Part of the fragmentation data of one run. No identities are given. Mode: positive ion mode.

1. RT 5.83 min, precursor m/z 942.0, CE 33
780.7:5 779.7:10 686.6:28 685.6:94 660.6:26 659.6:100 523.6:7 498.5:2 497.5:7 405.3:4 347.3:2

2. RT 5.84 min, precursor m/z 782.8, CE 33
765.5:2 763.8:3 747.4:3 723.8:2 722.6:14 721.6:100 720.7:16 598.7:3 597.7:15 596.5:5 595.6:2 524.6:3 523.7:3 522.7:2 520.7:5 519.6:35 509.4:3 507.8:2 505.4:25 502.6:6 499.5:4 498.6:3 481.7:5 303.3:7

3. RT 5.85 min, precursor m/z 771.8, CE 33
591.7:6 574.7:2 573.6:5 521.5:2 520.5:12 519.4:52 494.6:19 493.5:100 491.5:5 337.4:2

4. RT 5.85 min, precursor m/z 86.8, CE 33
86.9:100 86.0:7

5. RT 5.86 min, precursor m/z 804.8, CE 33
746.8:30 745.6:100 622.7:13 621.7:29 599.6:2 524.5:8 523.5:24 522.5:8 521.5:25

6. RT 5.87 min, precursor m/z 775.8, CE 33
523.5:2 522.5:10 521.4:41 496.5:19 495.5:100 493.4:7

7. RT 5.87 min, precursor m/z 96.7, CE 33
96.9:20 95.8:100

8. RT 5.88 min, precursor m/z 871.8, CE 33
804.7:4 594.5:27 593.5:100 592.8:23 591.9:5 534.5:14 533.4:46

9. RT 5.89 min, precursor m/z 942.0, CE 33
804.6:2 780.8:4 779.8:10 686.6:31 685.6:100 660.8:22 659.7:86 523.6:7 497.5:6 405.3:3

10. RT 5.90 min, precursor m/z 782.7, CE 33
766.6:16 765.6:87 764.5:34 763.1:63 751.8:20 747.8:100 746.5:38 735.6:38 729.4:20 728.5:20 725.2:18 721.8:78 713.8:22 710.7:26 605.9:18 602.8:20 599.6:16 593.6:19 584.8:75 583.9:59 575.6:16 551.7:23 535.4:15 526.5:23 523.7:22 520.5:49 510.8:20 509.6:60 507.7:19 503.2:17 502.4:73 499.5:16 481.3:26 473.7:21 467.5:15 413.7:18

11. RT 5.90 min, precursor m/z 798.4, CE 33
780.5:44 779.3:33 766.8:3 765.8:3 763.9:5 762.7:17 761.8:17 752.8:3 744.8:4 738.5:6 737.7:20 736.8:4 730.9:3 729.7:3 619.7:58 619.0:8 613.6:4 601.6:64 577.4:3 552.5:3 551.7:9 543.4:4 541.4:4 537.7:5 525.7:5 524.7:8 523.6:32 521.5:12 520.6:19 519.5:100 497.7:8 497.0:5 483.2:4 481.7:3 339.3:14 337.4:16

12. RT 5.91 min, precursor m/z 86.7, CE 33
86.9:100 85.9:5

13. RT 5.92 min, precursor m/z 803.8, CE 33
745.5:3 524.6:21 523.6:97 522.6:23 521.6:100 519.6:4

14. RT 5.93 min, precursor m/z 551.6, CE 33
533.5:100 495.5:33 459.6:13 439.4:12 429.5:30 415.4:12 411.5:28 397.3:15 359.5:13 349.5:13 347.5:9 345.4:30 333.2:12 331.5:10 307.4:14 291.3:11 289.3:10 283.4:13 277.3:11 275.4:10 267.2:11 265.3:16 253.4:10 249.2:11 237.1:12 225.3:10 223.4:15 221.2:11 211.2:12 209.2:21 201.2:9 197.0:11 183.2:10 175.2:19 173.1:13 171.2:12

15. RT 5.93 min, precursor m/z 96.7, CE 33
97.0:15 95.9:100

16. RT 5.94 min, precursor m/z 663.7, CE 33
608.5:11 607.5:100 552.4:7 551.4:57 495.4:9

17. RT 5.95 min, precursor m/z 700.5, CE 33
683.5:100 682.8:12 681.3:15 641.4:2 632.8:3 631.3:2 513.7:2 430.4:3 429.3:46 375.3:4 357.4:23 269.2:4

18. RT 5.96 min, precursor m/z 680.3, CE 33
663.4:100 661.6:2 506.7:3 505.6:14 492.4:3 491.4:10 424.4:3 423.4:11

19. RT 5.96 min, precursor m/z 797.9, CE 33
779.3:4 520.6:24 519.6:100

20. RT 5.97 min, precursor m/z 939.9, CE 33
778.9:5 777.8:11 684.7:29 683.6:99 660.5:25 659.6:100 521.5:6 497.4:8 405.4:4

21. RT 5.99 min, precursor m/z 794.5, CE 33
758.8:4 757.5:2 614.7:100 613.6:60 596.8:12 595.7:9 522.7:2 504.6:2 337.5:3 336.4:4 335.3:7 333.2:3

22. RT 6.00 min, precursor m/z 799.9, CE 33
522.6:2 521.6:17 520.5:100 519.5:61

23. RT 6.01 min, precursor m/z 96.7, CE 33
96.9:21 95.9:100

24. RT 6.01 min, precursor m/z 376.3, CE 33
359.2:100 341.4:3

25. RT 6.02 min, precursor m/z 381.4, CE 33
364.0:100 363.2:84 362.4:14 354.9:11 349.1:12 348.0:5 334.9:19 326.2:42 325.1:36 321.5:8 309.4:17 251.2:18 241.2:21

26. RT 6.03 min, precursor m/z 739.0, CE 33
721.8:4 720.7:15 719.7:48 617.8:3 576.6:7 575.7:40 574.7:8 558.7:5 557.7:41 556.8:13 535.6:2 512.4:3 511.4:17 510.3:11 494.5:3 493.6:11 492.7:5 485.5:3 484.5:22 483.4:100 482.4:66 450.4:10 449.3:4 321.4:3 320.4:7

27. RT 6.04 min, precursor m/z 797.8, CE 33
618.8:6 617.7:18 599.6:5 520.5:21 519.5:100

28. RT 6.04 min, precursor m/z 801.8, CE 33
522.5:25 521.4:100

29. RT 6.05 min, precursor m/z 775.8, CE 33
520.6:23 519.5:100 498.6:8 497.6:41

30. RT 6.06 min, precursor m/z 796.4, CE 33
761.4:2 617.7:27 599.7:6 523.6:2 519.5:100 337.5:2

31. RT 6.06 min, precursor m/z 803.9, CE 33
524.6:3 523.5:19 522.6:100 521.6:71

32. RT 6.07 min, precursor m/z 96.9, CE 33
96.9:34 95.9:100

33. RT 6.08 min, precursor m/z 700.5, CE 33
683.4:100 429.4:3 357.4:2

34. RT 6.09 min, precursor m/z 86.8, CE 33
86.9:100 86.1:8

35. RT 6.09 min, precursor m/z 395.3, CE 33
264.9:26 264.2:4 153.0:100

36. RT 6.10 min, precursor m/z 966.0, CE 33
804.9:5 803.7:15 687.7:5 686.7:32 685.7:100 684.9:38 683.7:96 682.9:6 681.6:11 524.5:2 523.5:6 522.6:3 521.6:4 521.0:2 405.3:3 347.3:2

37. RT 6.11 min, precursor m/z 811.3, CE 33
417.4:100

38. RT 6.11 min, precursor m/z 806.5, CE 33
788.8:15 787.8:7 770.8:10 755.4:4 749.4:7 734.9:4 733.0:6 721.2:4 669.6:7 667.7:13 664.0:6 643.2:5 628.8:7 626.3:15 623.7:5 616.8:11 614.9:10 608.5:10 564.6:4 554.7:10 549.5:16 527.5:13 526.6:92 525.5:89 524.5:65 523.6:46 522.6:91 521.5:100 520.5:58 519.4:19 497.8:5 469.9:5 468.7:5 426.7:6 303.3:4 260.3:23

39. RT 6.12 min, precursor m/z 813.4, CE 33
418.5:23 417.4:100

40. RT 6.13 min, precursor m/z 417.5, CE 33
397.6:2 306.2:18 305.3:100 278.2:3 175.0:7

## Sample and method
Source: Nicotiana tabacum
Method: LC-MS positive ion mode, Thermo LTQ
Strain: White Burley
Material: leaf
Dataset: M-CMV infected Nicotiana tabacum
Repository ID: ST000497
